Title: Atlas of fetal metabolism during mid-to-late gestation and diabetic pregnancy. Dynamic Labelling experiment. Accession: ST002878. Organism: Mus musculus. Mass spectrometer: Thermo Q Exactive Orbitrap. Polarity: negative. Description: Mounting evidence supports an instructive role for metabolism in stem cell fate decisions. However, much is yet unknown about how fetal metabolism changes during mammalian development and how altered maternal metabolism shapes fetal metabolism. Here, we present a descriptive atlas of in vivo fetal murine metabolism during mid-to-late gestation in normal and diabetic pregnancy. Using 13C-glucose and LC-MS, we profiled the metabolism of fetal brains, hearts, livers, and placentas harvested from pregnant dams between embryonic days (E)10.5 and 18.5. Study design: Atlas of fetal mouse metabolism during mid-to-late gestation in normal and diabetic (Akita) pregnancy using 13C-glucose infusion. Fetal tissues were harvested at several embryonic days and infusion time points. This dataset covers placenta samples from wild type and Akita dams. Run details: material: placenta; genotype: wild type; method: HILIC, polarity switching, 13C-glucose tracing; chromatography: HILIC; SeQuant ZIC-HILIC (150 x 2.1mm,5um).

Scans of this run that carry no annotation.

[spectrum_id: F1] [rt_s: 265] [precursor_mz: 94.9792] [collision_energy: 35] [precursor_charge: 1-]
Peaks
    [94.9793, 85]
    [79.9560, 7]
    [76.9687, 100]

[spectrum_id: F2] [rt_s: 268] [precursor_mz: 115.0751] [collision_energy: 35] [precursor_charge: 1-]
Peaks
    [115.0750, 100]
    [97.0278, 5]
    [73.0394, 5]
    [71.0488, 17]
    [71.0125, 22]
    [71.0090, 3]
    [69.0444, 4]
    [67.9892, 3]
    [59.0125, 10]

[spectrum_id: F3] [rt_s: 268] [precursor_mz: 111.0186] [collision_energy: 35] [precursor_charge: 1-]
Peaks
    [111.0186, 100]
    [83.0125, 40]
    [75.0671, 11]

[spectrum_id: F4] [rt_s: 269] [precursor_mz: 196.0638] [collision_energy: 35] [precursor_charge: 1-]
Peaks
    [196.0635, 100]
    [154.0613, 22]
    [152.0374, 6]
    [110.0710, 33]
    [97.9253, 4]
    [80.9638, 5]
    [79.9560, 20]

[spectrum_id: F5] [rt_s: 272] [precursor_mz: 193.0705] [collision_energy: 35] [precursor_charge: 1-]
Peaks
    [193.0723, 12]
    [135.0299, 7]
    [113.0230, 20]
    [111.0072, 3]
    [101.0231, 100]
    [99.0074, 10]
    [95.0127, 4]
    [85.0282, 35]
    [83.0125, 25]
    [73.0281, 21]
    [72.9917, 11]
    [71.0125, 43]
    [59.0125, 34]
    [58.0046, 3]

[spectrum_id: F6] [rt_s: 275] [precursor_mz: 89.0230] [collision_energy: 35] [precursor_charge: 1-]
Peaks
    [89.0230, 100]
    [87.0076, 2]
    [72.9921, 1]
    [71.0124, 4]

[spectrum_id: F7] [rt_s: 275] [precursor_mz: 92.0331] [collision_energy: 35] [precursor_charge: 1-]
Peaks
    [92.0331, 100]
    [90.0177, 2]
    [81.8873, 1]
    [75.9890, 1]
    [74.0226, 3]
    [72.9149, 1]
    [65.0130, 2]

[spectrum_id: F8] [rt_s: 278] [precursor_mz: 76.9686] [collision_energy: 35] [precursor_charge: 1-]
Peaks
    [76.9686, 100]
    [59.9658, 1]

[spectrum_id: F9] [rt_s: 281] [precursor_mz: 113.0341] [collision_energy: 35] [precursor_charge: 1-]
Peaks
    [113.0342, 25]
    [96.0077, 11]
    [85.0281, 13]
    [68.9943, 100]

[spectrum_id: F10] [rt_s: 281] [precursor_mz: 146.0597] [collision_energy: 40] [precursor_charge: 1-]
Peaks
    [87.0074, 100]
    [85.0282, 97]
    [78.0832, 28]
    [72.9730, 26]
    [69.8771, 26]
    [59.0123, 29]

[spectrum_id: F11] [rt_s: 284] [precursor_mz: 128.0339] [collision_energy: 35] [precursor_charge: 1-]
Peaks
    [128.0340, 100]
    [82.0285, 3]

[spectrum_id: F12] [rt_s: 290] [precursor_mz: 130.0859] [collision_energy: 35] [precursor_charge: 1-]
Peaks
    [130.1061, 1]
    [130.0860, 100]
    [130.0404, 1]
